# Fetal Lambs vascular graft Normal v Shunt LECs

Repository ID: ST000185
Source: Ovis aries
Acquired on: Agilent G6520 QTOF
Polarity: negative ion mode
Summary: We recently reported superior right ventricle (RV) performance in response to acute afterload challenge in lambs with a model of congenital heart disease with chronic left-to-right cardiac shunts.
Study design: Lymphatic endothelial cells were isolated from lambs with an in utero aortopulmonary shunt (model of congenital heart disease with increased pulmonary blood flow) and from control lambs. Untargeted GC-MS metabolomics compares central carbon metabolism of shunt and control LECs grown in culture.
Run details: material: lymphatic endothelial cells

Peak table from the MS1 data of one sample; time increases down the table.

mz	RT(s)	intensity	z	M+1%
177.037	1866	9.8e2	-	-
256.899	1866	9.3e2	-	-
398.955	1867	8.6e2	-	-
187.005	1867	8.1e2	-	-
230.990	1868	8.7e2	-	-
171.103	1869	1.0e3	-	-
486.938	1869	9.5e2	-	-
432.900	1869	9.3e2	-	-
202.998	1870	1.1e3	-	-
277.205	1870	8.8e2	-	-
1036.075	1870	8.4e2	-	-
498.878	1870	8.3e2	-	-
342.960	1871	1.2e3	-	-
253.029	1871	9.5e2	-	-
137.036	1871	8.6e2	-	-
291.199	1872	1.6e3	-	-
247.058	1872	1.2e3	-	-
297.152	1872	9.8e2	-	-
252.906	1872	9.0e2	-	-
241.218	1872	8.9e2	-	-
286.914	1873	1.3e3	-	-
361.009	1873	1.3e3	-	-
170.833	1873	9.5e2	-	-
208.933	1874	1.3e3	-	-
172.830	1874	8.3e2	-	-
867.003	1875	1.2e3	-	-
218.924	1875	1.2e3	-	-
174.954	1875	1.1e3	-	-
352.856	1875	1.1e3	-	-
406.868	1875	9.4e2	-	-
476.841	1875	8.8e2	-	-
446.891	1875	8.1e2	-	-
201.112	1876	1.6e3	-	-
339.196	1876	1.0e3	-	-
252.903	1876	8.5e2	-	-
121.032	1877	1.5e3	-	-
156.951	1877	8.4e2	-	-
336.968	1877	8.3e2	-	-
177.040	1878	1.2e3	-	-
276.945	1879	1.6e3	-	-
247.053	1879	1.1e3	-	-
304.986	1881	1.6e3	-	-
258.919	1881	1.4e3	-	-
216.926	1881	1.2e3	-	-
352.852	1881	1.0e3	-	-
404.983	1882	8.3e2	-	-
420.879	1882	8.0e2	-	-
254.901	1883	1.5e3	-	-
278.944	1883	1.3e3	-	-
186.969	1883	8.1e2	-	-
235.177	1884	1.4e3	-	-
174.958	1884	8.1e2	-	-
121.037	1885	1.4e3	-	-
276.948	1885	1.2e3	-	-
258.924	1885	1.2e3	-	-
494.936	1885	8.8e2	-	-
336.972	1885	8.3e2	-	-
253.028	1885	8.3e2	-	-
235.181	1886	1.2e3	-	-
984.996	1886	1.2e3	-	-
365.015	1886	8.3e2	-	-
344.963	1886	8.2e2	-	-
339.201	1887	1.0e3	-	-
177.043	1887	9.9e2	-	-
482.933	1887	8.1e2	-	-
1031.013	1888	8.2e2	-	-
194.932	1889	1.5e3	-	-
286.911	1889	1.3e3	-	-
969.005	1889	1.2e3	-	-
436.867	1889	1.1e3	-	-
470.888	1889	9.9e2	-	-
196.879	1890	1.3e3	-	-
486.943	1890	8.5e2	-	-
218.928	1893	1.1e3	-	-
280.238	1893	1.0e3	-	-
218.923	1894	1.2e3	-	-
319.231	1894	1.1e3	-	-
352.856	1894	1.0e3	-	-
1176.231	1894	9.8e2	-	-
882.997	1895	1.2e3	-	-
269.246	1896	1.2e3	-	-
544.962	1896	1.1e3	-	-
181.002	1896	9.7e2	-	-
241.972	1896	9.2e2	-	-
475.841	1896	8.3e2	-	-
305.219	1897	1.6e3	-	-
186.968	1897	1.1e3	-	-
397.862	1897	1.0e3	-	-
286.973	1897	8.9e2	-	-
174.953	1897	8.9e2	-	-
855.985	1897	8.1e2	-	-
121.032	1898	1.3e3	-	-
196.881	1898	9.7e2	-	-
396.220	1898	9.3e2	-	-
398.858	1899	1.2e3	-	-
412.842	1900	1.4e3	-	-
223.022	1900	9.7e2	-	-
222.027	1900	8.9e2	-	-
354.852	1900	8.6e2	-	-
352.851	1901	1.3e3	-	-
534.811	1902	1.1e3	-	-
249.975	1902	1.0e3	-	-
247.053	1903	1.3e3	-	-
456.832	1903	9.1e2	-	-
280.987	1903	8.8e2	-	-
412.838	1904	1.3e3	-	-
171.102	1904	9.8e2	-	-
252.904	1904	9.0e2	-	-
233.923	1904	8.4e2	-	-
445.196	1905	9.7e2	-	-
398.862	1905	8.3e2	-	-
436.859	1906	1.5e3	-	-
339.200	1907	1.4e3	-	-
361.011	1907	1.0e3	-	-
484.938	1907	8.6e2	-	-
185.155	1907	8.2e2	-	-
278.945	1908	1.2e3	-	-
319.228	1908	1.2e3	-	-
194.935	1908	1.2e3	-	-
297.244	1908	8.2e2	-	-
121.036	1909	1.3e3	-	-
295.226	1909	1.0e3	-	-
187.007	1909	9.8e2	-	-
424.837	1909	8.4e2	-	-
253.025	1910	9.1e2	-	-
304.985	1911	1.4e3	-	-
482.937	1911	8.3e2	-	-
434.875	1912	9.9e2	-	-
210.927	1912	8.4e2	-	-
284.266	1914	1.6e3	-	-
412.847	1914	1.3e3	-	-
252.901	1914	1.0e3	-	-
470.894	1914	8.7e2	-	-
208.934	1915	1.3e3	-	-
285.100	1915	1.2e3	-	-
406.864	1915	1.1e3	-	-
203.003	1916	1.0e3	-	-
137.037	1916	8.7e2	-	-
402.974	1917	8.4e2	-	-
305.216	1918	1.6e3	-	-
201.112	1918	1.3e3	-	-
414.847	1918	9.2e2	-	-
855.974	1918	8.5e2	-	-
691.972	1918	8.3e2	-	-
295.227	1918	8.2e2	-	-
249.975	1919	9.5e2	-	-
258.920	1920	1.6e3	-	-
337.895	1920	8.1e2	-	-
280.978	1921	1.1e3	-	-
363.009	1921	8.4e2	-	-
1010.028	1922	1.0e3	-	-
209.069	1922	8.7e2	-	-
209.003	1922	8.1e2	-	-
305.220	1923	1.3e3	-	-
122.968	1923	1.0e3	-	-
440.855	1923	1.0e3	-	-
484.936	1923	9.9e2	-	-
161.005	1923	8.9e2	-	-
424.844	1923	8.4e2	-	-
434.875	1923	8.3e2	-	-
284.269	1924	1.5e3	-	-
243.968	1924	1.4e3	-	-
412.847	1924	1.3e3	-	-
165.007	1924	8.8e2	-	-
216.925	1925	1.5e3	-	-
436.862	1925	1.3e3	-	-
185.153	1925	9.1e2	-	-
1161.973	1925	8.8e2	-	-
256.900	1926	1.1e3	-	-
780.028	1926	1.1e3	-	-
249.148	1926	9.1e2	-	-
444.939	1926	9.1e2	-	-
470.884	1926	8.1e2	-	-
177.043	1927	1.2e3	-	-
319.230	1928	1.3e3	-	-
208.934	1928	1.2e3	-	-
196.882	1928	1.1e3	-	-
183.008	1928	8.8e2	-	-
286.976	1928	8.2e2	-	-
438.862	1930	1.1e3	-	-
233.926	1930	8.8e2	-	-
445.256	1931	8.6e2	-	-
208.067	1932	1.3e3	-	-
209.003	1932	8.1e2	-	-
398.857	1933	9.2e2	-	-
434.885	1933	8.5e2	-	-
152.039	1933	8.0e2	-	-
295.227	1934	1.0e3	-	-
137.035	1934	9.9e2	-	-
468.891	1934	9.2e2	-	-
396.221	1934	8.4e2	-	-
412.840	1935	1.4e3	-	-
252.901	1935	1.1e3	-	-
247.055	1936	1.3e3	-	-
1176.235	1937	1.1e3	-	-
138.020	1937	1.0e3	-	-
484.946	1937	8.4e2	-	-
191.011	1937	8.0e2	-	-
208.071	1938	1.3e3	-	-
330.982	1939	1.1e3	-	-
235.180	1940	1.4e3	-	-
404.981	1940	1.0e3	-	-
223.021	1940	9.3e2	-	-
194.933	1941	1.4e3	-	-
201.114	1941	1.2e3	-	-
352.855	1941	1.2e3	-	-
1008.029	1941	1.2e3	-	-
286.911	1941	1.1e3	-	-
277.198	1941	9.9e2	-	-
434.876	1941	9.1e2	-	-
253.031	1941	8.5e2	-	-
445.196	1942	1.2e3	-	-
544.964	1942	8.8e2	-	-
1042.032	1942	8.5e2	-	-
460.906	1942	8.1e2	-	-
280.236	1943	1.3e3	-	-
406.867	1943	9.9e2	-	-
297.151	1943	9.5e2	-	-
269.246	1943	8.9e2	-	-
155.947	1943	8.0e2	-	-
186.968	1944	8.4e2	-	-
1186.150	1944	8.3e2	-	-
121.034	1945	1.5e3	-	-
291.197	1945	1.4e3	-	-
432.899	1947	8.2e2	-	-
216.924	1948	1.4e3	-	-
486.944	1948	8.9e2	-	-
323.006	1948	8.2e2	-	-
241.971	1949	9.2e2	-	-
277.203	1949	8.9e2	-	-
445.189	1950	1.2e3	-	-
182.965	1950	9.7e2	-	-
252.904	1950	9.1e2	-	-
185.155	1950	8.7e2	-	-
444.936	1951	8.6e2	-	-
330.983	1951	8.2e2	-	-
218.924	1952	1.4e3	-	-
173.960	1952	1.1e3	-	-
420.877	1952	9.4e2	-	-
305.216	1953	1.4e3	-	-
319.230	1953	1.4e3	-	-
201.110	1953	1.2e3	-	-
247.053	1953	1.1e3	-	-
402.979	1953	1.0e3	-	-
209.007	1953	9.5e2	-	-
342.963	1953	9.1e2	-	-
881.023	1954	1.4e3	-	-
436.862	1954	1.2e3	-	-
209.067	1954	9.0e2	-	-
460.909	1954	8.1e2	-	-
438.859	1955	1.2e3	-	-
286.913	1955	1.2e3	-	-
165.005	1955	9.3e2	-	-
121.037	1956	1.6e3	-	-
278.943	1956	1.3e3	-	-
241.218	1956	1.1e3	-	-
203.005	1956	1.1e3	-	-
194.898	1958	1.5e3	-	-
220.924	1959	9.1e2	-	-
254.899	1961	1.6e3	-	-
216.928	1961	1.0e3	-	-
202.987	1963	1.3e3	-	-
138.020	1963	1.3e3	-	-
412.840	1963	1.2e3	-	-
174.955	1963	9.9e2	-	-
291.201	1964	1.4e3	-	-
194.986	1964	8.2e2	-	-
429.237	1964	8.1e2	-	-
196.876	1965	1.0e3	-	-
292.892	1967	1.5e3	-	-
544.963	1967	8.9e2	-	-
156.947	1967	8.7e2	-	-
177.042	1968	1.6e3	-	-
361.012	1968	1.0e3	-	-
230.983	1968	9.7e2	-	-
1161.970	1968	8.5e2	-	-
276.946	1969	1.5e3	-	-
408.864	1969	1.3e3	-	-
252.905	1969	8.3e2	-	-
305.220	1970	1.4e3	-	-
445.193	1970	1.2e3	-	-
323.010	1970	8.9e2	-	-
171.102	1971	9.5e2	-	-
969.001	1972	1.4e3	-	-
1032.982	1972	9.4e2	-	-
350.849	1972	8.2e2	-	-
194.892	1973	1.5e3	-	-
691.979	1973	1.1e3	-	-
269.247	1973	9.2e2	-	-
432.900	1973	8.1e2	-	-
292.888	1974	1.3e3	-	-
247.051	1974	1.2e3	-	-
807.989	1974	1.1e3	-	-
1186.147	1974	8.7e2	-	-
330.980	1974	8.0e2	-	-
173.958	1975	1.4e3	-	-
412.844	1976	1.5e3	-	-
458.912	1976	8.6e2	-	-
181.003	1976	8.0e2	-	-
339.199	1977	1.2e3	-	-
446.894	1977	1.0e3	-	-
486.941	1977	9.1e2	-	-
187.006	1977	9.0e2	-	-
444.934	1977	8.5e2	-	-
438.854	1978	1.4e3	-	-
230.985	1978	1.1e3	-	-
203.001	1978	9.9e2	-	-
158.920	1979	1.1e3	-	-
414.844	1979	9.2e2	-	-
855.979	1979	8.6e2	-	-
424.842	1979	8.4e2	-	-
291.199	1980	1.6e3	-	-
323.005	1980	8.7e2	-	-
216.924	1981	1.5e3	-	-
196.880	1981	9.9e2	-	-
470.881	1982	8.7e2	-	-
484.938	1982	8.4e2	-	-
416.807	1982	8.0e2	-	-
412.843	1983	1.3e3	-	-
243.969	1983	1.2e3	-	-
177.041	1983	1.1e3	-	-
406.861	1983	9.4e2	-	-
247.056	1984	1.4e3	-	-
278.947	1984	1.3e3	-	-
482.936	1984	8.6e2	-	-
121.033	1985	1.5e3	-	-
292.889	1985	1.5e3	-	-
208.070	1985	1.5e3	-	-
252.900	1985	1.0e3	-	-
443.259	1985	9.0e2	-	-
468.892	1985	8.6e2	-	-
186.965	1985	8.2e2	-	-
208.934	1988	1.2e3	-	-
286.969	1988	9.4e2	-	-
210.935	1988	9.1e2	-	-
396.217	1988	8.8e2	-	-
278.943	1989	1.3e3	-	-
339.196	1989	1.2e3	-	-
420.876	1989	9.9e2	-	-
1016.980	1989	8.8e2	-	-
361.007	1989	8.6e2	-	-
414.836	1989	8.3e2	-	-
254.902	1990	1.3e3	-	-
203.006	1990	1.1e3	-	-
241.217	1991	1.3e3	-	-
297.241	1991	8.5e2	-	-
181.005	1991	8.4e2	-	-
241.215	1992	1.3e3	-	-
181.002	1992	1.1e3	-	-
438.859	1994	1.1e3	-	-
222.027	1994	1.0e3	-	-
434.886	1994	9.7e2	-	-
432.901	1994	8.3e2	-	-
187.008	1994	8.0e2	-	-
482.943	1995	1.1e3	-	-
780.029	1995	1.1e3	-	-
202.032	1995	1.0e3	-	-
164.999	1995	9.3e2	-	-
380.975	1995	8.3e2	-	-
363.009	1995	8.2e2	-	-
436.864	1996	1.3e3	-	-
1016.989	1996	9.5e2	-	-
1032.987	1996	8.6e2	-	-
321.210	1996	8.3e2	-	-
498.881	1996	8.1e2	-	-
414.840	1996	8.0e2	-	-
218.926	1997	1.3e3	-	-
201.115	1997	1.2e3	-	-
412.837	1997	1.2e3	-	-
402.976	1997	1.1e3	-	-
339.203	1997	1.0e3	-	-
323.008	1997	9.8e2	-	-
269.247	1997	9.0e2	-	-
344.968	1997	8.1e2	-	-
691.982	1998	1.1e3	-	-
196.878	1998	1.0e3	-	-
182.963	1999	1.1e3	-	-
984.995	1999	1.0e3	-	-
230.985	1999	9.9e2	-	-
186.968	1999	9.0e2	-	-
867.003	2000	1.3e3	-	-
243.966	2000	1.1e3	-	-
253.026	2000	1.1e3	-	-
468.892	2000	1.0e3	-	-
544.965	2000	9.3e2	-	-
330.986	2000	9.1e2	-	-
365.017	2000	8.2e2	-	-
258.918	2001	1.1e3	-	-
445.185	2001	1.1e3	-	-
209.004	2001	9.6e2	-	-
482.944	2001	9.4e2	-	-
440.859	2001	8.7e2	-	-
361.013	2002	1.0e3	-	-
285.102	2003	1.2e3	-	-
408.864	2003	1.2e3	-	-
424.839	2003	1.0e3	-	-
339.198	2003	1.0e3	-	-
241.972	2003	8.8e2	-	-
194.934	2004	1.3e3	-	-
293.188	2005	1.1e3	-	-
